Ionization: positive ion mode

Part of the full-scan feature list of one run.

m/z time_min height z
125.062 2.66 8.1e0 -
137.026 2.66 1.9e1 -
404.159 2.66 1.4e1 -
347.199 2.66 7.1e0 -
203.141 2.67 4.2e1 -
158.005 2.67 2.5e1 -
171.068 2.67 1.6e1 -
156.969 2.68 1.0e1 -
114.962 2.68 7.6e0 -
319.145 2.68 6.1e0 -
112.017 2.71 1.1e1 -
404.144 2.72 4.5e1 1
111.020 2.73 3.1e1 -
173.128 2.73 2.6e1 -
201.123 2.74 2.0e1 -
132.104 2.74 9.7e0 -
286.181 2.74 8.8e0 -
212.097 2.77 7.1e0 -
408.190 2.77 7.1e0 -
102.011 2.77 1.3e1 -
117.939 2.77 1.1e1 -
231.967 2.79 2.1e1 -
259.040 2.80 4.4e1 -
159.030 2.80 3.9e1 -
115.968 2.82 1.7e1 -
120.079 2.82 8.1e0 -
158.006 2.82 2.0e1 -
100.508 2.82 7.1e0 -
158.001 2.83 2.7e1 -
159.966 2.84 1.1e1 -
110.019 2.85 8.1e0 -
132.105 2.87 2.2e1 -
143.113 2.88 8.1e0 -
195.916 2.88 6.1e0 -
231.176 2.90 3.7e1 -
102.014 2.90 1.7e1 -
169.985 2.90 1.4e1 -
145.933 2.90 1.4e1 -
130.009 2.91 1.4e1 -
117.931 2.91 1.1e1 -
115.966 2.92 1.3e1 -
112.013 2.92 1.2e1 -
247.125 2.93 1.6e1 -
135.101 2.93 4.8e1 1
332.060 2.93 8.1e0 -
330.195 2.94 7.1e0 -
139.028 2.94 6.1e0 -
111.984 2.95 1.5e1 -
139.989 2.96 9.1e0 -
321.092 2.97 6.2e0 -
142.969 2.97 6.1e0 -
289.114 2.98 8.1e0 -
186.957 2.99 3.5e1 -
143.041 2.99 8.1e0 -
114.974 2.99 1.5e1 -
158.001 3.01 2.8e1 -
112.017 3.01 1.3e1 -
186.960 3.03 3.4e1 -
110.018 3.03 1.0e1 -
130.009 3.04 1.2e1 -
145.930 3.05 2.0e1 -
195.912 3.06 6.1e0 -
112.962 3.07 1.3e1 -
114.969 3.08 1.9e1 -
102.010 3.09 1.1e1 -
158.005 3.10 2.7e1 -
169.981 3.10 1.1e1 -
139.028 3.10 8.0e0 -
112.013 3.11 1.2e1 -
348.182 3.14 9.1e0 -
111.983 3.15 1.6e1 -
332.179 3.15 1.4e1 -
116.067 3.15 1.2e1 -
700.148 3.15 4.2e1 1
130.006 3.15 1.2e1 -
186.959 3.18 3.1e1 -
145.930 3.19 1.9e1 -
142.957 3.19 8.1e0 -
100.510 3.20 9.1e0 -
146.059 3.20 2.8e1 -
143.964 3.21 1.1e1 -
113.061 3.23 2.0e1 -
376.175 3.24 2.6e1 -
407.139 3.24 1.9e1 -
156.967 3.24 1.1e1 -
787.160 3.25 1.7e1 -
139.991 3.25 7.1e0 -
130.010 3.27 1.1e1 -
342.198 3.29 1.5e1 -
158.003 3.31 2.6e1 -
112.960 3.31 1.9e1 -
143.040 3.31 6.1e0 -
143.959 3.33 1.4e1 -
171.995 3.33 8.8e0 -
442.130 3.35 1.5e1 -
391.274 3.37 7.2e0 -
115.967 3.37 1.6e1 -
145.085 3.37 7.1e0 -
141.956 3.38 3.9e1 -
102.016 3.39 1.3e1 -
